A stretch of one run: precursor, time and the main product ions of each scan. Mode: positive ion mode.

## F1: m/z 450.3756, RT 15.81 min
450.378 100
149.023 3
390.382 2
448.349 2
150.029 2
433.400 1

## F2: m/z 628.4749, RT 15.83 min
239.054 100
241.070 73
369.190 59
295.116 59
297.132 49
313.127 47
221.044 30
371.203 25
315.142 19
481.314 15
149.059 15
195.064 12
240.057 11
370.191 11
425.252 11
223.058 10
314.131 10
169.049 9

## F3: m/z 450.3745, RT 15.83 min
450.379 100
433.402 3
149.023 2

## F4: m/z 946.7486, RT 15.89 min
784.703 100
766.692 82
785.705 51
767.695 39
748.682 33
946.756 16
749.685 15
786.708 12
768.697 8
261.220 6
730.671 6
928.751 5
278.245 4
750.686 3
734.666 3
929.750 3
279.238 3
296.257 3

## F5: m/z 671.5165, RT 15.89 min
297.096 100
279.085 84
298.100 47
280.086 42
409.221 21
410.380 18
281.095 18
299.100 16
233.082 14
409.381 14
410.223 11
234.080 9
251.085 9
397.380 9
261.073 8
242.287 7
355.288 7
177.162 7

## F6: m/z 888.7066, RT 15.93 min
726.660 100
727.665 51
708.649 36
888.707 15
709.652 14
728.668 12
706.632 5
690.638 4
280.263 3
710.665 2
707.638 2
691.643 2

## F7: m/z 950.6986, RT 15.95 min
788.654 100
789.656 50
790.654 32
770.645 18
771.645 8
791.655 7
280.262 7
950.708 5
772.644 5
262.252 4
298.273 3
785.710 3
767.690 2

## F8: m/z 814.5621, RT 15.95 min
323.111 100
453.247 83
379.174 82
436.232 45
565.372 45
737.518 30
338.158 29
380.175 29
437.235 28
362.158 28
509.310 28
320.150 23
283.115 22
397.185 21
738.519 21
625.397 19
454.254 19
492.297 16

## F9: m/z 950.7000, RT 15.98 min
788.655 100
789.657 40
790.654 26
770.644 14
791.656 7
771.647 7
280.263 5
950.704 4
772.642 4
262.253 3

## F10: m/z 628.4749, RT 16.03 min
239.054 100
295.116 69
241.069 38
407.244 18
537.380 17
313.126 16
221.044 14
425.249 13
369.190 13
481.314 13
149.059 12
315.140 12
297.131 11
296.120 11
351.180 11
240.058 11
177.054 9
195.064 8

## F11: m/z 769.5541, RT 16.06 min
381.153 100
769.558 83
338.123 53
339.141 51
325.089 43
307.081 37
398.145 23
382.156 20
510.272 18
511.282 15
623.424 14
610.580 11
263.097 11
753.536 10
279.076 10
308.087 9
399.159 9
321.129 9

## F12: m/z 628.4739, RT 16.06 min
239.054 100
295.116 50
241.069 20
313.126 15
221.042 14
425.252 13
407.240 13
149.061 13
537.380 12
240.057 11
369.195 10
177.053 10
296.121 8
297.134 8
481.309 7
538.384 7
351.179 6
195.064 4

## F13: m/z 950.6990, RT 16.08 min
788.654 100
789.656 49
790.653 33
948.655 25
541.317 20
770.642 19
707.384 15
485.253 14
763.442 13
651.318 13
542.322 9
708.384 9
764.446 9
280.262 8
429.191 8
791.651 7
771.649 7
595.254 7

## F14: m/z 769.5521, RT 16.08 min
381.153 100
325.091 50
307.081 33
339.142 29
769.553 29
623.412 14
382.156 13
511.302 9
326.097 9
338.124 9
493.280 8
399.162 7
581.409 6
308.081 6
263.091 6
624.412 6
279.082 5
321.132 5

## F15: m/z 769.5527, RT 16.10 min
381.152 100
325.090 62
307.079 44
769.554 35
339.144 32
511.290 23
623.416 22
382.157 19
581.404 11
399.163 11
279.087 9
493.280 8
308.084 8
340.147 8
326.090 8
263.090 8
338.125 7
624.421 7

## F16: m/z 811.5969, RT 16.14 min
380.170 100
320.148 70
436.232 64
622.428 27
492.293 26
362.159 24
381.172 21
811.604 21
734.555 19
321.151 17
338.160 17
379.174 15
323.113 11
437.236 11
548.356 10
378.154 10
623.434 9
360.142 9

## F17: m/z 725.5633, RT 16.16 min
353.158 100
336.142 72
297.096 62
392.206 62
279.085 52
409.221 43
465.284 31
466.279 27
539.357 27
410.216 21
651.480 16
393.208 14
522.342 13
290.137 13
595.422 13
337.146 11
237.074 10
246.145 9

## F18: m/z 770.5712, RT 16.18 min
325.090 100
381.153 78
307.080 56
511.288 19
623.415 17
326.093 16
399.163 16
437.215 14
382.157 13
279.085 11
263.091 10
308.082 8
235.095 7
493.277 6
624.415 5
343.102 5
339.140 5
261.077 5

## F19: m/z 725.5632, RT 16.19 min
353.158 100
297.095 85
336.142 78
392.205 63
279.085 49
409.221 37
539.357 32
465.284 30
651.484 27
410.216 24
466.280 23
522.342 19
237.074 19
393.209 15
337.147 14
595.421 13
335.146 13
290.138 12

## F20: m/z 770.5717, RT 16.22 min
325.091 100
381.153 76
307.080 54
511.290 21
399.164 19
382.156 17
623.412 16
326.094 16
437.215 13
263.091 11
279.083 10
493.278 9
308.082 8
512.293 7
624.420 6
235.096 6
679.479 5
261.075 5

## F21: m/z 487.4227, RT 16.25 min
409.380 100
449.375 40
191.178 35
410.385 28
219.208 21
163.147 17
203.178 15
427.394 14
217.194 13
149.131 11
109.101 10
205.194 9
428.394 8
189.162 7
95.086 5
192.180 5
123.116 5
135.116 5

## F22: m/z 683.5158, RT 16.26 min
295.116 100
313.126 91
409.381 36
425.252 34
296.121 19
314.132 15
191.181 13
258.278 11
537.376 10
410.389 10
683.519 8
277.107 8
149.132 8
217.194 7
667.504 7
426.262 6
311.110 6
211.039 6

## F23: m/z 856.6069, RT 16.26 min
351.106 100
425.180 68
537.306 52
407.169 29
352.108 19
369.116 18
426.183 16
667.440 15
779.562 15
538.311 15
694.634 15
481.241 13
408.171 11
593.369 10
649.433 10
695.636 9
464.232 8
780.572 7

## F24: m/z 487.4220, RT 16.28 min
409.381 100
449.374 57
191.178 38
410.382 34
427.388 17
217.194 15
219.210 13
149.130 13
163.148 12
95.086 12
203.178 11
123.116 9
205.196 8
109.101 8
189.160 8
428.393 6
137.132 6
207.173 6

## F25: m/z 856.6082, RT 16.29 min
351.106 100
425.179 65
537.305 55
407.169 36
779.566 20
352.110 19
369.117 18
538.306 18
694.638 17
667.439 16
649.428 14
426.183 14
408.166 11
593.367 11
481.240 10
333.096 9
780.567 9
856.609 7

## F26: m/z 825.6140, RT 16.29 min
334.163 100
464.300 69
352.174 56
448.230 45
295.116 27
636.444 24
392.169 23
374.159 20
465.305 18
634.432 18
335.167 17
504.293 16
449.237 16
825.617 13
576.426 13
394.181 12
353.176 11
332.146 11

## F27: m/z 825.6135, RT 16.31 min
334.163 100
464.300 74
352.174 72
448.231 59
374.158 29
636.446 28
295.116 26
392.169 24
634.430 21
504.293 20
449.234 19
465.300 18
335.166 17
355.139 16
332.149 15
350.157 13
576.422 13
394.186 12

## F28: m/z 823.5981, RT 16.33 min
448.231 100
334.163 43
352.174 42
392.169 40
374.158 38
504.295 34
634.431 33
464.300 28
449.236 24
350.160 19
823.604 16
635.434 16
746.557 15
332.149 15
636.446 15
522.307 14
560.357 13
462.285 11

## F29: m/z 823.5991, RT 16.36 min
448.232 100
374.159 45
392.170 43
352.174 41
504.296 37
634.432 36
334.165 27
350.156 24
449.236 23
464.300 20
332.147 17
462.282 16
746.559 15
522.303 15
635.429 13
560.359 12
823.605 12
375.161 10

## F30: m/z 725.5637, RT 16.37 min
294.133 100
312.142 20
295.135 19
536.392 13
666.528 11
424.267 10
466.280 7
512.357 6
406.257 6
354.155 5
667.537 4
248.126 4
313.145 3
266.137 3
537.398 3
292.114 3
382.221 3
220.132 3

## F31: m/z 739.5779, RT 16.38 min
308.148 100
550.410 24
309.151 17
269.099 15
251.089 14
306.131 14
420.272 9
551.412 9
381.225 7
438.284 6
234.147 6
348.145 4
404.201 4
290.139 3
262.141 3
548.395 3
310.154 3
478.278 2

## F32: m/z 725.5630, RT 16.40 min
294.132 100
666.527 19
295.134 17
312.143 17
536.392 12
424.264 11
512.356 9
466.277 7
667.532 7
406.257 7
354.154 7
292.117 6
554.403 6
248.127 5
537.392 4
596.413 3
382.217 3
266.135 3

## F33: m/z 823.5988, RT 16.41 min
352.173 100
448.230 57
464.299 33
374.157 32
334.162 30
392.167 26
504.293 26
634.431 24
350.157 23
449.237 14
332.147 12
462.282 12
353.176 11
522.305 10
823.602 9
636.443 9
746.554 9
635.434 9

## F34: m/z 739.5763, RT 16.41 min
308.147 100
269.100 86
251.090 82
381.225 37
306.131 28
550.410 22
309.151 16
553.373 13
348.141 11
420.271 9
493.349 8
551.412 7
404.203 7
205.085 7
441.241 6
233.076 6
665.494 5
438.283 5

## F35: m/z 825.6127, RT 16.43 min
352.173 100
464.296 32
334.161 29
448.230 26
353.177 16
350.156 14
374.157 14
392.167 12
449.232 10
825.611 10
634.430 9
504.296 9
636.441 8
465.301 7
576.420 6
462.284 6
332.146 6
524.320 5

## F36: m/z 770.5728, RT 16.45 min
325.090 100
381.152 67
307.079 47
623.412 20
326.093 17
511.288 17
382.154 14
437.214 13
399.163 11
279.083 11
263.090 10
308.083 7
624.416 7
493.279 6
261.073 5
235.094 5
512.293 4
455.225 4

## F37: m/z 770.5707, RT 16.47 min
325.090 100
381.152 69
307.079 48
623.414 21
326.093 17
511.288 17
382.155 14
437.215 12
399.163 12
263.089 11
279.083 10
624.414 8
308.083 8
493.275 7
235.095 6
512.290 5
567.352 4
438.220 4

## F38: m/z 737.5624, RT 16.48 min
348.141 100
404.204 81
308.146 72
306.131 58
478.277 44
181.048 32
422.217 23
324.142 22
349.147 21
534.339 20
405.205 19
258.144 17
590.404 11
479.277 11
436.263 11
288.119 11
304.152 11
550.410 11

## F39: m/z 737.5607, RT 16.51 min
348.141 100
308.147 83
404.205 83
306.131 53
478.277 44
181.048 30
422.214 25
438.282 23
349.145 21
534.339 20
324.142 20
326.156 20
405.208 16
590.399 16
436.267 13
550.409 13
479.282 12
258.147 11

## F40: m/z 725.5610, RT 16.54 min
294.132 100
250.142 45
312.143 37
536.391 18
295.136 17
424.267 16
406.257 9
512.358 8
251.144 6
313.144 6
537.397 5
208.131 4
425.273 3
407.255 2
296.137 2

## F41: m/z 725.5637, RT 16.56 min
294.131 100
250.142 65
312.141 30
295.135 19
536.392 18
424.264 14
406.257 11
537.396 7
251.143 7
208.130 5
512.354 5
313.144 4
425.271 4

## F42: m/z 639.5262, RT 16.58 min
268.115 100
211.059 61
250.105 42
229.069 26
253.069 18
222.110 15
269.121 15
341.194 12
380.241 10
286.125 7
453.319 6
309.128 6
251.107 5
193.048 5
165.051 5
323.183 4
176.106 3
191.177 3

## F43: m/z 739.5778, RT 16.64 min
308.148 100
269.100 75
326.158 30
381.225 30
438.283 27
251.090 26
309.151 21
550.408 17
306.132 10
553.371 8
439.287 7
551.411 6
324.140 5
327.162 5
290.136 5
311.111 5
420.271 5
493.353 5

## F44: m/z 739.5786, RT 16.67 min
308.148 100
326.158 24
438.282 23
269.100 22
309.150 19
550.408 17
251.090 14
381.225 13
420.272 8
306.132 8
551.411 7
290.136 6
439.287 6
324.142 5
553.373 5
262.142 5
327.161 4
662.531 3

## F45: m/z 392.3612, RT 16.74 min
149.022 100
167.032 37
357.319 26
168.039 8
359.316 8
150.024 6
95.016 6
105.037 5
279.154 5
358.319 4
99.045 4
151.033 3
163.149 3
95.087 3
150.045 3
77.008 3
149.136 3
377.376 2

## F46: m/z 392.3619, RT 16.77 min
149.022 100
167.032 37
357.315 22
150.027 11
95.013 6
95.086 3
358.328 3
111.114 3
113.023 3
168.030 3
311.288 3
113.127 3
195.114 3
339.361 2
375.324 2
175.143 2

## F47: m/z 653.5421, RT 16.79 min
225.075 100
243.085 33
264.122 31
355.210 26
282.132 17
467.336 15
207.064 11
265.125 5
179.069 5
280.116 5
394.257 4
161.059 4
262.106 3
579.461 3
283.135 3
192.137 3
189.053 3
337.198 2

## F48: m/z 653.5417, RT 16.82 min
225.075 100
243.085 33
355.211 28
264.122 22
467.336 15
282.132 13
207.064 12
280.116 9
262.106 8
179.069 5
161.059 4
265.124 3
579.461 3
189.053 3
394.257 3
337.199 3
281.120 3

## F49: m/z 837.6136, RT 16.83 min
364.174 100
476.300 39
346.165 35
365.178 22
837.619 11
477.303 10
648.446 10
588.425 7
536.320 7
347.166 7
760.572 6
649.445 4
406.182 4
761.574 3
318.168 3
366.179 3
589.425 3
537.324 3

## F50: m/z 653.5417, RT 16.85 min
225.075 100
264.122 64
282.132 42
243.085 37
355.210 31
467.336 19
280.116 18
262.106 16
265.125 11
207.064 11
394.257 8
283.136 6
337.199 6
192.138 6
392.242 5
179.069 5
161.060 4
579.460 4

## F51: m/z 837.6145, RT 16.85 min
364.175 100
346.164 44
476.300 37
365.176 20
837.618 12
648.443 11
477.302 10
347.166 9
536.320 8
588.427 8
760.569 6
649.448 5
406.185 5
318.168 4
424.198 3
589.428 3
366.179 3
761.573 3

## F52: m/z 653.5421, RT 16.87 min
264.122 100
282.133 70
225.075 47
265.125 18
394.257 16
355.210 14
243.085 12
467.336 11
283.136 11
337.199 10
280.117 10
192.137 9
262.106 9
207.064 4
190.121 4
395.260 4
236.127 3
506.382 3

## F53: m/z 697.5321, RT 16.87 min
409.381 100
191.177 61
410.387 32
282.133 29
264.116 27
219.206 16
271.242 15
203.179 15
205.194 14
192.182 13
163.147 13
217.192 12
123.114 11
149.131 11
177.163 11
407.368 10
663.611 10
135.114 9

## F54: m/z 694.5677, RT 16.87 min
694.568 100
409.378 98
395.361 76
282.132 75
264.122 61
397.376 50
410.387 43
398.382 28
117.088 24
177.168 23
251.170 19
394.253 18
203.182 17
191.177 17
229.194 15
217.198 15
233.230 14
125.129 13

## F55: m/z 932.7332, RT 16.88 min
734.666 100
896.716 54
735.668 42
897.725 32
716.655 14
898.721 7
736.672 7
717.667 7
752.672 6
259.202 6
294.240 5
753.672 4
277.218 4
137.063 4
276.228 4
770.672 3
734.772 3
95.049 2

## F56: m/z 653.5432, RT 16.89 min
264.122 100
225.075 72
282.133 69
337.200 24
467.336 18
265.125 17
394.257 16
355.210 16
243.085 14
283.136 11
192.137 9
207.064 7
280.117 6
262.106 5
190.122 4
395.260 4
236.127 4
506.382 4

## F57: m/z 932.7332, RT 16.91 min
734.664 100
896.717 56
735.669 51
897.721 33
716.655 17
736.670 9
717.659 9
752.680 8
259.203 6
898.724 5
277.213 5
276.230 3
440.443 3
753.673 3
294.245 3
718.660 2
93.071 2

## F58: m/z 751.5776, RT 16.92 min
320.148 100
338.159 34
450.285 32
321.151 21
562.409 14
451.287 10
339.161 7
302.136 5
674.533 5
563.414 4
432.273 3
751.580 3
256.132 2
292.153 2
322.153 2

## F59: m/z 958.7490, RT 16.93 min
760.681 100
761.683 54
922.729 53
923.733 35
742.667 19
743.672 9
762.686 9
259.205 8
924.743 8
276.231 7
778.690 6
277.217 6
294.244 5
93.070 4
167.143 4
137.058 3
95.051 2
779.700 2

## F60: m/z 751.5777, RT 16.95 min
320.149 100
338.159 41
450.285 40
562.409 20
321.151 19
451.287 10
563.413 7
339.162 7
674.534 6
302.137 6
751.581 6
432.273 4
675.540 3
256.132 3
292.151 2
322.154 2
274.142 2

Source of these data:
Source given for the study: eudicotyledons
Mass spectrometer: Maxis II q-TOF
Preparation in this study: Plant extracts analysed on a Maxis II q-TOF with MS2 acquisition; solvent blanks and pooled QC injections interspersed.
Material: stem
Project: Various plant parts
Accession: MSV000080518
